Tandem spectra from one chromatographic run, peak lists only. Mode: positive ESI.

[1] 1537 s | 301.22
pico 159.17 intens. 14
pico 165.93 intens. 4
pico 173.11 intens. 100
pico 241.34 intens. 4
pico 245.01 intens. 6
pico 254.63 intens. 9
pico 255.16 intens. 93
pico 259.09 intens. 6
pico 283.16 intens. 29
pico 301.07 intens. 30

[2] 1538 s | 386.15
pico 123.17 intens. 3
pico 173.39 intens. 3
pico 233.24 intens. 3
pico 259.32 intens. 2
pico 269.32 intens. 4
pico 339.98 intens. 2
pico 367.31 intens. 4
pico 369.10 intens. 100
pico 369.69 intens. 4
pico 386.18 intens. 31

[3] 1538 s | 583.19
pico 285.27 intens. 49
pico 373.17 intens. 61
pico 522.38 intens. 65
pico 523.21 intens. 100
pico 524.38 intens. 30
pico 529.36 intens. 41
pico 546.34 intens. 31
pico 547.30 intens. 40
pico 564.32 intens. 19
pico 565.26 intens. 42

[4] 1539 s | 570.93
pico 299.28 intens. 4
pico 316.89 intens. 100
pico 317.96 intens. 15
pico 357.57 intens. 4
pico 435.24 intens. 2
pico 485.22 intens. 2
pico 512.46 intens. 2
pico 553.60 intens. 3
pico 562.56 intens. 2
pico 571.04 intens. 2

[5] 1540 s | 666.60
pico 323.66 intens. 11
pico 389.61 intens. 8
pico 501.28 intens. 7
pico 503.57 intens. 17
pico 525.40 intens. 11
pico 571.08 intens. 11
pico 599.10 intens. 18
pico 607.38 intens. 100
pico 608.32 intens. 9
pico 649.69 intens. 15

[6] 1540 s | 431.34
pico 226.78 intens. 7
pico 279.24 intens. 4
pico 291.39 intens. 3
pico 362.72 intens. 19
pico 395.40 intens. 7
pico 400.12 intens. 3
pico 405.17 intens. 3
pico 413.27 intens. 100
pico 414.33 intens. 5
pico 431.41 intens. 8

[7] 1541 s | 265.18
pico 152.13 intens. 4
pico 153.05 intens. 12
pico 166.21 intens. 5
pico 167.01 intens. 58
pico 185.16 intens. 3
pico 199.08 intens. 9
pico 209.06 intens. 100
pico 237.07 intens. 5
pico 247.07 intens. 8
pico 265.22 intens. 8

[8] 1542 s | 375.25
pico 213.14 intens. 57
pico 249.20 intens. 45
pico 256.90 intens. 10
pico 291.37 intens. 17
pico 307.17 intens. 9
pico 312.53 intens. 10
pico 315.06 intens. 14
pico 346.92 intens. 12
pico 357.11 intens. 57
pico 375.21 intens. 100

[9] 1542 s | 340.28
pico 210.04 intens. 70
pico 245.33 intens. 15
pico 256.22 intens. 19
pico 257.35 intens. 20
pico 258.42 intens. 21
pico 270.52 intens. 14
pico 280.27 intens. 75
pico 298.20 intens. 87
pico 322.13 intens. 46
pico 340.33 intens. 100

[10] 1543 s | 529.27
pico 285.27 intens. 32
pico 303.20 intens. 16
pico 362.10 intens. 19
pico 410.39 intens. 11
pico 453.05 intens. 10
pico 484.41 intens. 11
pico 503.30 intens. 11
pico 510.46 intens. 20
pico 511.14 intens. 100
pico 529.40 intens. 12

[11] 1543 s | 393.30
pico 116.98 intens. 12
pico 149.03 intens. 8
pico 149.94 intens. 15
pico 243.36 intens. 10
pico 267.10 intens. 13
pico 281.31 intens. 42
pico 285.49 intens. 8
pico 322.25 intens. 14
pico 375.31 intens. 30
pico 393.17 intens. 100

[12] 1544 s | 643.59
pico 350.87 intens. 39
pico 372.00 intens. 27
pico 508.17 intens. 39
pico 562.11 intens. 53
pico 567.16 intens. 30
pico 571.49 intens. 27
pico 583.91 intens. 39
pico 603.48 intens. 41
pico 626.19 intens. 100
pico 626.78 intens. 60

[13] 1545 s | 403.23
pico 213.13 intens. 4
pico 269.05 intens. 6
pico 272.73 intens. 9
pico 301.26 intens. 3
pico 329.01 intens. 100
pico 346.97 intens. 10
pico 361.00 intens. 13
pico 384.40 intens. 3
pico 385.25 intens. 18
pico 403.21 intens. 12

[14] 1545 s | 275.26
pico 89.05 intens. 26
pico 106.94 intens. 100
pico 169.02 intens. 28
pico 219.07 intens. 11
pico 230.32 intens. 11
pico 239.44 intens. 13
pico 257.15 intens. 34
pico 260.08 intens. 19
pico 261.26 intens. 10
pico 275.15 intens. 30

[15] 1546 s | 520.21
pico 184.10 intens. 94
pico 267.13 intens. 26
pico 305.25 intens. 35
pico 320.15 intens. 30
pico 325.97 intens. 33
pico 335.20 intens. 45
pico 475.24 intens. 33
pico 501.56 intens. 76
pico 502.28 intens. 100
pico 520.22 intens. 46

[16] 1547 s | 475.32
pico 414.41 intens. 7
pico 415.16 intens. 4
pico 419.05 intens. 3
pico 431.30 intens. 2
pico 432.35 intens. 10
pico 433.30 intens. 4
pico 456.40 intens. 3
pico 457.37 intens. 10
pico 458.45 intens. 3
pico 475.31 intens. 100

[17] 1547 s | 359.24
pico 209.21 intens. 7
pico 254.13 intens. 7
pico 276.20 intens. 11
pico 278.16 intens. 17
pico 303.34 intens. 10
pico 307.08 intens. 8
pico 313.27 intens. 7
pico 317.86 intens. 64
pico 341.12 intens. 49
pico 359.25 intens. 100

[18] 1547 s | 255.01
pico 87.96 intens. 100
pico 130.02 intens. 17
pico 149.05 intens. 30
pico 172.17 intens. 18
pico 173.09 intens. 18
pico 196.82 intens. 18
pico 197.84 intens. 16
pico 213.09 intens. 19
pico 237.08 intens. 32
pico 255.13 intens. 59

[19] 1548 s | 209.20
pico 80.95 intens. 4
pico 106.94 intens. 5
pico 108.86 intens. 3
pico 126.98 intens. 69
pico 149.94 intens. 10
pico 167.04 intens. 4
pico 168.07 intens. 17
pico 181.20 intens. 6
pico 191.45 intens. 4
pico 209.14 intens. 100

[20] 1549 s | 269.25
pico 107.06 intens. 12
pico 149.21 intens. 5
pico 184.89 intens. 5
pico 195.03 intens. 3
pico 213.04 intens. 4
pico 219.19 intens. 39
pico 227.10 intens. 4
pico 237.17 intens. 100
pico 237.70 intens. 4
pico 251.11 intens. 16

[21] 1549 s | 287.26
pico 173.13 intens. 36
pico 213.01 intens. 49
pico 217.16 intens. 34
pico 218.91 intens. 35
pico 241.13 intens. 41
pico 245.15 intens. 35
pico 251.19 intens. 50
pico 269.15 intens. 42
pico 286.88 intens. 100
pico 287.46 intens. 38

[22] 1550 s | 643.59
pico 363.24 intens. 25
pico 399.14 intens. 35
pico 438.72 intens. 32
pico 476.46 intens. 55
pico 496.00 intens. 44
pico 534.66 intens. 25
pico 583.32 intens. 32
pico 585.50 intens. 50
pico 607.13 intens. 100
pico 625.12 intens. 59

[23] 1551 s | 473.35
pico 135.11 intens. 9
pico 295.11 intens. 33
pico 413.27 intens. 100
pico 430.77 intens. 34
pico 431.35 intens. 73
pico 432.24 intens. 9
pico 453.31 intens. 10
pico 454.43 intens. 10
pico 455.36 intens. 25
pico 473.18 intens. 21

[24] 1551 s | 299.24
pico 109.00 intens. 27
pico 124.99 intens. 23
pico 161.02 intens. 28
pico 217.13 intens. 26
pico 253.24 intens. 78
pico 263.14 intens. 26
pico 271.10 intens. 23
pico 281.26 intens. 96
pico 282.38 intens. 28
pico 299.19 intens. 100

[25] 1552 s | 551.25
pico 309.28 intens. 4
pico 325.22 intens. 100
pico 341.23 intens. 4
pico 350.34 intens. 6
pico 453.20 intens. 4
pico 469.47 intens. 6
pico 491.29 intens. 13
pico 533.23 intens. 35
pico 542.15 intens. 5
pico 551.48 intens. 10

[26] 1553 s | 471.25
pico 176.89 intens. 40
pico 218.00 intens. 86
pico 233.96 intens. 18
pico 386.16 intens. 19
pico 429.15 intens. 17
pico 429.99 intens. 100
pico 447.70 intens. 38
pico 452.29 intens. 25
pico 453.40 intens. 67
pico 471.44 intens. 45

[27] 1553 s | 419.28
pico 292.71 intens. 10
pico 293.25 intens. 100
pico 293.99 intens. 16
pico 361.48 intens. 8
pico 365.41 intens. 8
pico 381.00 intens. 8
pico 391.06 intens. 14
pico 401.13 intens. 9
pico 402.14 intens. 21
pico 419.15 intens. 41

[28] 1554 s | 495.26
pico 204.99 intens. 5
pico 317.22 intens. 12
pico 333.12 intens. 12
pico 334.06 intens. 30
pico 335.10 intens. 3
pico 383.20 intens. 100
pico 453.22 intens. 7
pico 477.02 intens. 2
pico 477.53 intens. 4
pico 495.46 intens. 9

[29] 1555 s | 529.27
pico 285.31 intens. 52
pico 286.33 intens. 62
pico 304.18 intens. 76
pico 439.26 intens. 22
pico 495.09 intens. 30
pico 511.15 intens. 69
pico 511.79 intens. 23
pico 512.35 intens. 100
pico 513.23 intens. 36
pico 529.46 intens. 30

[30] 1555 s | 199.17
pico 69.00 intens. 7
pico 80.97 intens. 6
pico 82.92 intens. 7
pico 97.04 intens. 6
pico 110.95 intens. 100
pico 112.05 intens. 6
pico 143.13 intens. 6
pico 163.01 intens. 8
pico 181.06 intens. 42
pico 199.11 intens. 69

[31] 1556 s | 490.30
pico 212.29 intens. 76
pico 405.41 intens. 29
pico 408.24 intens. 23
pico 429.41 intens. 23
pico 430.19 intens. 24
pico 445.29 intens. 26
pico 472.11 intens. 60
pico 472.74 intens. 60
pico 473.30 intens. 100
pico 490.45 intens. 65

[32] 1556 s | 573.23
pico 198.94 intens. 16
pico 270.98 intens. 54
pico 272.08 intens. 6
pico 316.91 intens. 34
pico 318.83 intens. 100
pico 320.08 intens. 13
pico 345.11 intens. 18
pico 473.14 intens. 18
pico 554.90 intens. 13
pico 573.35 intens. 79

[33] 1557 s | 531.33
pico 203.28 intens. 17
pico 285.37 intens. 17
pico 286.25 intens. 17
pico 303.15 intens. 24
pico 367.25 intens. 19
pico 472.35 intens. 13
pico 473.33 intens. 16
pico 485.38 intens. 33
pico 495.38 intens. 21
pico 513.26 intens. 100

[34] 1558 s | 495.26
pico 317.07 intens. 8
pico 318.19 intens. 11
pico 334.08 intens. 22
pico 335.07 intens. 31
pico 336.25 intens. 7
pico 383.10 intens. 72
pico 384.12 intens. 100
pico 385.07 intens. 7
pico 454.39 intens. 8
pico 478.99 intens. 6

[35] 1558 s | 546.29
pico 285.25 intens. 6
pico 303.14 intens. 36
pico 473.25 intens. 5
pico 501.15 intens. 4
pico 510.64 intens. 8
pico 511.22 intens. 42
pico 527.18 intens. 9
pico 527.88 intens. 11
pico 528.73 intens. 100
pico 546.65 intens. 8

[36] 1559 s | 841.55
pico 339.24 intens. 13
pico 605.15 intens. 9
pico 702.86 intens. 8
pico 704.80 intens. 18
pico 722.98 intens. 14
pico 742.55 intens. 6
pico 781.31 intens. 100
pico 783.23 intens. 17
pico 823.37 intens. 38
pico 841.57 intens. 31

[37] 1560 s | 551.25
pico 248.93 intens. 3
pico 324.56 intens. 2
pico 325.18 intens. 100
pico 326.27 intens. 34
pico 340.98 intens. 7
pico 491.38 intens. 5
pico 533.14 intens. 26
pico 534.12 intens. 14
pico 543.25 intens. 4
pico 551.59 intens. 2

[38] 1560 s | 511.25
pico 190.90 intens. 35
pico 210.98 intens. 97
pico 229.17 intens. 67
pico 264.96 intens. 25
pico 285.29 intens. 100
pico 333.08 intens. 28
pico 429.06 intens. 31
pico 430.27 intens. 37
pico 493.23 intens. 45
pico 511.52 intens. 40

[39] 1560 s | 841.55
pico 558.73 intens. 52
pico 574.57 intens. 25
pico 725.15 intens. 27
pico 779.95 intens. 17
pico 795.79 intens. 46
pico 805.78 intens. 11
pico 823.92 intens. 4
pico 824.62 intens. 64
pico 841.75 intens. 100

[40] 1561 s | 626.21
pico 373.08 intens. 46
pico 373.99 intens. 58
pico 414.18 intens. 26
pico 415.43 intens. 30
pico 440.89 intens. 26
pico 544.44 intens. 31
pico 566.38 intens. 43
pico 570.27 intens. 48
pico 580.35 intens. 26
pico 585.12 intens. 100

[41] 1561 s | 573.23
pico 198.97 intens. 8
pico 270.97 intens. 100
pico 272.06 intens. 11
pico 318.95 intens. 16
pico 319.89 intens. 11
pico 320.97 intens. 9
pico 344.92 intens. 37
pico 555.20 intens. 14
pico 556.45 intens. 8
pico 573.22 intens. 89

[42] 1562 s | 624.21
pico 394.87 intens. 61
pico 475.46 intens. 57
pico 493.25 intens. 60
pico 503.53 intens. 54
pico 562.38 intens. 57
pico 563.50 intens. 86
pico 578.35 intens. 100
pico 595.44 intens. 61
pico 602.18 intens. 57
pico 606.31 intens. 56

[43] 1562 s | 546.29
pico 241.06 intens. 3
pico 291.28 intens. 6
pico 303.32 intens. 7
pico 304.10 intens. 25
pico 421.17 intens. 4
pico 449.51 intens. 4
pico 487.67 intens. 5
pico 512.39 intens. 31
pico 528.73 intens. 12
pico 529.79 intens. 100

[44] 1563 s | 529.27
pico 211.26 intens. 2
pico 285.20 intens. 95
pico 303.02 intens. 100
pico 408.65 intens. 4
pico 411.76 intens. 3
pico 437.18 intens. 2
pico 483.16 intens. 2
pico 493.11 intens. 1
pico 511.10 intens. 77
pico 529.41 intens. 2

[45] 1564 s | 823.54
pico 421.44 intens. 30
pico 473.98 intens. 12
pico 501.76 intens. 13
pico 503.22 intens. 22
pico 629.26 intens. 10
pico 703.34 intens. 24
pico 730.97 intens. 11
pico 763.38 intens. 100
pico 783.08 intens. 19
pico 823.34 intens. 42

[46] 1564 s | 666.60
pico 346.97 intens. 11
pico 365.13 intens. 7
pico 382.33 intens. 8
pico 584.30 intens. 16
pico 606.15 intens. 14
pico 607.34 intens. 100
pico 621.33 intens. 26
pico 630.96 intens. 13
pico 649.59 intens. 9
pico 662.92 intens. 9

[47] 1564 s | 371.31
pico 111.02 intens. 12
pico 129.01 intens. 54
pico 146.96 intens. 46
pico 191.17 intens. 7
pico 240.71 intens. 25
pico 258.92 intens. 100
pico 329.10 intens. 28
pico 353.26 intens. 22
pico 354.29 intens. 7
pico 371.23 intens. 9

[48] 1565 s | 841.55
pico 535.07 intens. 30
pico 597.32 intens. 93
pico 645.70 intens. 39
pico 663.12 intens. 100
pico 671.47 intens. 50
pico 762.04 intens. 34
pico 774.78 intens. 35
pico 783.26 intens. 23
pico 789.87 intens. 34
pico 825.60 intens. 48

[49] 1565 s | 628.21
pico 227.20 intens. 32
pico 292.25 intens. 26
pico 365.30 intens. 35
pico 449.25 intens. 55
pico 508.75 intens. 25
pico 512.45 intens. 29
pico 569.54 intens. 27
pico 587.35 intens. 52
pico 589.26 intens. 31
pico 609.41 intens. 100

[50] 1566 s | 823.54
pico 390.42 intens. 33
pico 486.35 intens. 89
pico 681.69 intens. 60
pico 742.65 intens. 37
pico 743.40 intens. 28
pico 764.38 intens. 47
pico 780.91 intens. 80
pico 784.04 intens. 100
pico 787.75 intens. 87
pico 814.98 intens. 65

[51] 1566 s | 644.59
pico 277.32 intens. 19
pico 287.08 intens. 14
pico 367.15 intens. 23
pico 465.55 intens. 15
pico 550.02 intens. 13
pico 606.01 intens. 69
pico 606.96 intens. 21
pico 608.09 intens. 89
pico 609.15 intens. 100
pico 616.24 intens. 13

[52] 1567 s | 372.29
pico 128.87 intens. 34
pico 146.97 intens. 46
pico 203.14 intens. 17
pico 259.15 intens. 22
pico 260.13 intens. 37
pico 313.33 intens. 17
pico 327.23 intens. 100
pico 354.22 intens. 59
pico 355.05 intens. 21
pico 372.31 intens. 31

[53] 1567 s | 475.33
pico 295.10 intens. 3
pico 296.33 intens. 3
pico 297.10 intens. 2
pico 365.42 intens. 1
pico 414.31 intens. 4
pico 415.39 intens. 2
pico 432.47 intens. 2
pico 433.28 intens. 2
pico 457.39 intens. 10
pico 475.33 intens. 100

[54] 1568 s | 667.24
pico 277.16 intens. 19
pico 440.35 intens. 8
pico 530.78 intens. 13
pico 547.32 intens. 13
pico 584.61 intens. 10
pico 606.41 intens. 20
pico 607.38 intens. 100
pico 621.14 intens. 18
pico 648.53 intens. 8
pico 649.29 intens. 13

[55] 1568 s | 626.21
pico 212.20 intens. 28
pico 374.22 intens. 46
pico 412.41 intens. 32
pico 481.66 intens. 34
pico 520.53 intens. 28
pico 571.13 intens. 31
pico 586.14 intens. 47
pico 597.45 intens. 34
pico 608.35 intens. 56
pico 609.32 intens. 100

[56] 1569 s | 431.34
pico 226.94 intens. 3
pico 318.06 intens. 3
pico 362.74 intens. 30
pico 363.26 intens. 2
pico 371.36 intens. 4
pico 373.44 intens. 3
pico 385.08 intens. 4
pico 413.28 intens. 100
pico 414.48 intens. 3
pico 431.14 intens. 13

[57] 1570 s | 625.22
pico 373.26 intens. 52
pico 399.23 intens. 63
pico 446.13 intens. 12
pico 457.33 intens. 14
pico 488.77 intens. 15
pico 542.67 intens. 11
pico 543.30 intens. 11
pico 579.18 intens. 11
pico 589.14 intens. 30
pico 607.18 intens. 100

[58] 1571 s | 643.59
pico 335.07 intens. 7
pico 443.52 intens. 7
pico 506.50 intens. 8
pico 574.37 intens. 7
pico 575.30 intens. 34
pico 605.21 intens. 22
pico 607.07 intens. 100
pico 608.19 intens. 21
pico 625.68 intens. 15
pico 626.38 intens. 11

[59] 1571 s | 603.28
pico 257.23 intens. 19
pico 267.26 intens. 19
pico 285.22 intens. 53
pico 359.22 intens. 19
pico 367.44 intens. 15
pico 377.15 intens. 85
pico 543.40 intens. 29
pico 584.76 intens. 25
pico 585.27 intens. 100
pico 594.17 intens. 21

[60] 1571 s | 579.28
pico 243.25 intens. 13
pico 261.26 intens. 15
pico 301.07 intens. 43
pico 308.44 intens. 12
pico 335.31 intens. 21
pico 353.00 intens. 42
pico 496.33 intens. 13
pico 507.36 intens. 11
pico 519.33 intens. 50
pico 561.16 intens. 100

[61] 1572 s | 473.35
pico 134.98 intens. 20
pico 295.17 intens. 88
pico 412.82 intens. 12
pico 413.33 intens. 79
pico 430.56 intens. 12
pico 431.24 intens. 100
pico 437.56 intens. 5
pico 453.94 intens. 5
pico 455.35 intens. 16
pico 473.41 intens. 12

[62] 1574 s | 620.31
pico 285.21 intens. 7
pico 509.08 intens. 100
pico 517.30 intens. 8
pico 561.63 intens. 9
pico 575.17 intens. 7
pico 584.99 intens. 7
pico 601.49 intens. 19
pico 602.12 intens. 16
pico 602.67 intens. 9
pico 611.31 intens. 8

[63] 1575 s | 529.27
pico 302.94 intens. 31
pico 304.14 intens. 45
pico 368.13 intens. 23
pico 382.99 intens. 17
pico 445.32 intens. 18
pico 484.64 intens. 32
pico 485.27 intens. 19
pico 511.41 intens. 56
pico 512.31 intens. 100
pico 529.52 intens. 44

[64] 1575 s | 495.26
pico 205.12 intens. 4
pico 317.10 intens. 10
pico 333.23 intens. 14
pico 334.09 intens. 16
pico 335.29 intens. 6
pico 383.16 intens. 100
pico 435.24 intens. 5
pico 453.16 intens. 13
pico 467.40 intens. 5
pico 477.15 intens. 19

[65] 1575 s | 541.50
pico 259.11 intens. 12
pico 375.20 intens. 21
pico 381.14 intens. 15
pico 441.22 intens. 12
pico 460.29 intens. 13
pico 473.07 intens. 16
pico 481.20 intens. 12
pico 523.28 intens. 100
pico 524.31 intens. 17
pico 541.19 intens. 42

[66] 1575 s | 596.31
pico 353.17 intens. 14
pico 371.38 intens. 14
pico 390.33 intens. 15
pico 417.53 intens. 16
pico 501.26 intens. 17
pico 535.36 intens. 16
pico 561.18 intens. 100
pico 577.21 intens. 31
pico 577.96 intens. 35
pico 579.02 intens. 50

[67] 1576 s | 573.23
pico 199.08 intens. 9
pico 271.01 intens. 74
pico 317.01 intens. 35
pico 317.97 intens. 15
pico 318.93 intens. 100
pico 319.84 intens. 8
pico 345.05 intens. 25
pico 555.09 intens. 8
pico 555.94 intens. 7
pico 573.28 intens. 70

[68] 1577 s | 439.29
pico 245.11 intens. 3
pico 260.25 intens. 3
pico 356.37 intens. 3
pico 370.62 intens. 4
pico 379.17 intens. 6
pico 398.28 intens. 6
pico 420.60 intens. 8
pico 421.22 intens. 15
pico 422.21 intens. 100
pico 439.34 intens. 8

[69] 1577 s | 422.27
pico 120.95 intens. 39
pico 205.90 intens. 8
pico 217.09 intens. 100
pico 231.94 intens. 8
pico 295.16 intens. 7
pico 328.25 intens. 35
pico 393.03 intens. 7
pico 403.88 intens. 7
pico 405.39 intens. 6
pico 422.33 intens. 32

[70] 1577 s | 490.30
pico 212.12 intens. 65
pico 409.48 intens. 13
pico 430.46 intens. 17
pico 447.78 intens. 12
pico 454.41 intens. 12
pico 455.14 intens. 21
pico 471.96 intens. 16
pico 473.17 intens. 46
pico 476.30 intens. 15
pico 490.37 intens. 100

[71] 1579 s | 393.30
pico 229.11 intens. 5
pico 231.24 intens. 7
pico 245.12 intens. 5
pico 265.29 intens. 5
pico 281.20 intens. 18
pico 311.17 intens. 5
pico 333.31 intens. 8
pico 351.97 intens. 6
pico 375.39 intens. 7
pico 393.26 intens. 100

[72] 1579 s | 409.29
pico 279.10 intens. 10
pico 281.16 intens. 100
pico 282.19 intens. 6
pico 297.22 intens. 26
pico 340.82 intens. 6
pico 349.29 intens. 14
pico 353.25 intens. 10
pico 368.11 intens. 13
pico 391.19 intens. 50
pico 409.39 intens. 79

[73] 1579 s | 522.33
pico 308.13 intens. 27
pico 355.35 intens. 18
pico 375.45 intens. 20
pico 462.41 intens. 18
pico 466.20 intens. 24
pico 479.32 intens. 19
pico 503.88 intens. 33
pico 504.51 intens. 100
pico 522.06 intens. 39
pico 522.64 intens. 50

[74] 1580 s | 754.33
pico 377.69 intens. 2
pico 453.34 intens. 1
pico 493.14 intens. 12
pico 549.18 intens. 100
pico 574.44 intens. 1
pico 643.15 intens. 23
pico 693.28 intens. 3
pico 693.85 intens. 1
pico 694.55 intens. 6
pico 736.13 intens. 3

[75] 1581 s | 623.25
pico 270.96 intens. 100
pico 345.06 intens. 33
pico 417.83 intens. 19
pico 503.20 intens. 21
pico 562.46 intens. 36
pico 563.34 intens. 32
pico 565.14 intens. 31
pico 587.12 intens. 47
pico 605.22 intens. 55
pico 623.34 intens. 63

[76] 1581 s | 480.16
pico 344.31 intens. 10
pico 356.35 intens. 9
pico 367.06 intens. 28
pico 395.29 intens. 12
pico 420.53 intens. 9
pico 435.17 intens. 20
pico 460.95 intens. 21
pico 461.83 intens. 9
pico 462.70 intens. 21
pico 480.42 intens. 100

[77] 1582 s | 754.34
pico 493.13 intens. 2
pico 494.15 intens. 3
pico 549.13 intens. 39
pico 550.17 intens. 100
pico 567.50 intens. 2
pico 643.08 intens. 8
pico 644.11 intens. 27
pico 695.31 intens. 2

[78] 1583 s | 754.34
pico 493.08 intens. 5
pico 493.98 intens. 4
pico 549.10 intens. 12
pico 550.09 intens. 66
pico 551.17 intens. 100
pico 644.48 intens. 8
pico 645.11 intens. 29
pico 695.05 intens. 4
pico 696.42 intens. 5
pico 738.17 intens. 4

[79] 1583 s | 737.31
pico 497.44 intens. 25
pico 512.43 intens. 46
pico 617.44 intens. 24
pico 677.31 intens. 100
pico 679.65 intens. 30
pico 694.59 intens. 20
pico 701.34 intens. 27
pico 718.72 intens. 22
pico 736.92 intens. 81
pico 737.57 intens. 75

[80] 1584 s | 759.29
pico 276.14 intens. 42
pico 394.32 intens. 47
pico 421.30 intens. 36
pico 687.96 intens. 40
pico 697.25 intens. 79
pico 703.06 intens. 35
pico 715.42 intens. 41
pico 741.54 intens. 43
pico 742.28 intens. 100
pico 759.43 intens. 61

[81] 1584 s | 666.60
pico 359.31 intens. 16
pico 545.74 intens. 15
pico 547.40 intens. 40
pico 577.32 intens. 29
pico 584.63 intens. 16
pico 598.52 intens. 20
pico 606.32 intens. 54
pico 607.29 intens. 100
pico 619.96 intens. 16
pico 648.56 intens. 41

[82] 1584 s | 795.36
pico 241.05 intens. 11
pico 497.31 intens. 11
pico 674.13 intens. 16
pico 675.30 intens. 23
pico 679.25 intens. 11
pico 734.21 intens. 34
pico 735.17 intens. 100
pico 748.95 intens. 18
pico 795.08 intens. 53
pico 795.61 intens. 59

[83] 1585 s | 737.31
pico 383.41 intens. 61
pico 447.36 intens. 62
pico 617.41 intens. 71
pico 678.09 intens. 90
pico 678.61 intens. 52
pico 689.45 intens. 33
pico 699.78 intens. 43
pico 720.46 intens. 92
pico 723.79 intens. 23
pico 737.53 intens. 100

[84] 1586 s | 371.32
pico 111.01 intens. 13
pico 128.89 intens. 68
pico 146.89 intens. 79
pico 220.21 intens. 7
pico 220.86 intens. 8
pico 240.85 intens. 53
pico 259.03 intens. 100
pico 329.05 intens. 33
pico 353.33 intens. 19
pico 371.32 intens. 21

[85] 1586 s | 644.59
pico 246.18 intens. 25
pico 359.22 intens. 28
pico 403.19 intens. 28
pico 464.99 intens. 27
pico 466.55 intens. 22
pico 525.38 intens. 55
pico 550.15 intens. 100
pico 558.89 intens. 22
pico 576.09 intens. 18
pico 626.21 intens. 58

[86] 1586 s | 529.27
pico 285.34 intens. 43
pico 303.32 intens. 53
pico 359.24 intens. 42
pico 411.39 intens. 69
pico 471.33 intens. 64
pico 473.64 intens. 59
pico 484.69 intens. 45
pico 510.26 intens. 82
pico 511.39 intens. 100
pico 529.43 intens. 77

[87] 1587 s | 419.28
pico 271.04 intens. 11
pico 291.89 intens. 10
pico 293.04 intens. 100
pico 294.17 intens. 21
pico 307.15 intens. 9
pico 376.38 intens. 12
pico 377.41 intens. 11
pico 400.31 intens. 20
pico 401.21 intens. 36
pico 419.25 intens. 41

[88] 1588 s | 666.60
pico 423.29 intens. 9
pico 479.23 intens. 6
pico 547.38 intens. 6
pico 548.63 intens. 10
pico 569.11 intens. 6
pico 586.40 intens. 6
pico 607.36 intens. 100
pico 608.36 intens. 22
pico 609.30 intens. 17
pico 649.27 intens. 8

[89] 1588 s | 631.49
pico 308.51 intens. 20
pico 319.23 intens. 100
pico 371.28 intens. 25
pico 375.33 intens. 47
pico 550.06 intens. 19
pico 571.43 intens. 18
pico 573.37 intens. 79
pico 586.19 intens. 19
pico 613.90 intens. 22
pico 631.48 intens. 59

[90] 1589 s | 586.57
pico 279.38 intens. 92
pico 305.24 intens. 17
pico 307.38 intens. 100
pico 308.34 intens. 53
pico 332.90 intens. 11
pico 540.40 intens. 14
pico 541.47 intens. 21
pico 567.80 intens. 24
pico 568.62 intens. 27
pico 586.80 intens. 23

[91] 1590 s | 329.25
pico 187.14 intens. 11
pico 215.24 intens. 12
pico 229.27 intens. 13
pico 233.16 intens. 10
pico 259.13 intens. 15
pico 269.14 intens. 22
pico 283.23 intens. 14
pico 293.21 intens. 40
pico 311.16 intens. 100
pico 329.20 intens. 42

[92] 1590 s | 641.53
pico 293.32 intens. 43
pico 311.47 intens. 27
pico 504.83 intens. 15
pico 572.67 intens. 20
pico 573.20 intens. 29
pico 581.22 intens. 19
pico 582.38 intens. 14
pico 583.41 intens. 14
pico 595.60 intens. 18
pico 623.40 intens. 100

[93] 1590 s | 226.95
pico 90.85 intens. 7
pico 144.26 intens. 2
pico 158.91 intens. 100
pico 163.76 intens. 4
pico 165.18 intens. 2
pico 191.10 intens. 3
pico 199.26 intens. 3
pico 209.14 intens. 9
pico 218.29 intens. 1
pico 227.11 intens. 13

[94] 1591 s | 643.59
pico 194.08 intens. 48
pico 366.38 intens. 44
pico 465.50 intens. 52
pico 476.13 intens. 57
pico 549.55 intens. 37
pico 561.31 intens. 41
pico 567.21 intens. 39
pico 587.27 intens. 77
pico 625.27 intens. 53
pico 643.68 intens. 100

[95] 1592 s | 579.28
pico 243.16 intens. 8
pico 261.13 intens. 30
pico 301.18 intens. 33
pico 353.15 intens. 11
pico 496.24 intens. 15
pico 519.35 intens. 26
pico 560.49 intens. 13
pico 561.14 intens. 100
pico 561.99 intens. 14
pico 569.58 intens. 9

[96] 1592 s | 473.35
pico 135.06 intens. 6
pico 295.13 intens. 62
pico 392.30 intens. 4
pico 413.23 intens. 100
pico 430.74 intens. 15
pico 431.24 intens. 98
pico 445.18 intens. 4
pico 454.61 intens. 5
pico 455.23 intens. 16
pico 473.33 intens. 23

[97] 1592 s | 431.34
pico 226.74 intens. 8
pico 276.23 intens. 2
pico 295.02 intens. 9
pico 311.16 intens. 2
pico 362.64 intens. 36
pico 373.32 intens. 3
pico 413.29 intens. 100
pico 414.26 intens. 5
pico 417.61 intens. 3
pico 431.34 intens. 18

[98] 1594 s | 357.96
pico 174.96 intens. 1
pico 276.21 intens. 5
pico 301.29 intens. 3
pico 314.34 intens. 2
pico 316.25 intens. 4
pico 316.94 intens. 100
pico 339.21 intens. 9
pico 340.34 intens. 4
pico 342.46 intens. 1
pico 358.26 intens. 15

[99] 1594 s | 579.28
pico 261.19 intens. 14
pico 262.30 intens. 14
pico 301.03 intens. 38
pico 302.12 intens. 20
pico 353.04 intens. 20
pico 354.43 intens. 21
pico 519.37 intens. 35
pico 520.57 intens. 16
pico 561.26 intens. 81
pico 562.19 intens. 100

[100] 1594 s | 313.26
pico 109.12 intens. 15
pico 123.04 intens. 22
pico 137.23 intens. 12
pico 244.94 intens. 10
pico 257.42 intens. 29
pico 263.09 intens. 17
pico 267.14 intens. 12
pico 271.20 intens. 15
pico 295.28 intens. 44
pico 313.25 intens. 100

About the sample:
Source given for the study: sea water
Instrument: TSQ Vantage (Thermo Scientific)
Material: surface seawater
Setting: coastal bay, surface water
Method: reverse phase LC, TSQ Vantage SRM, ESI
Dataset: MetaboLights MTBLS293 - GNPS Metabolites from surface seawater collected in Narragansett Bay
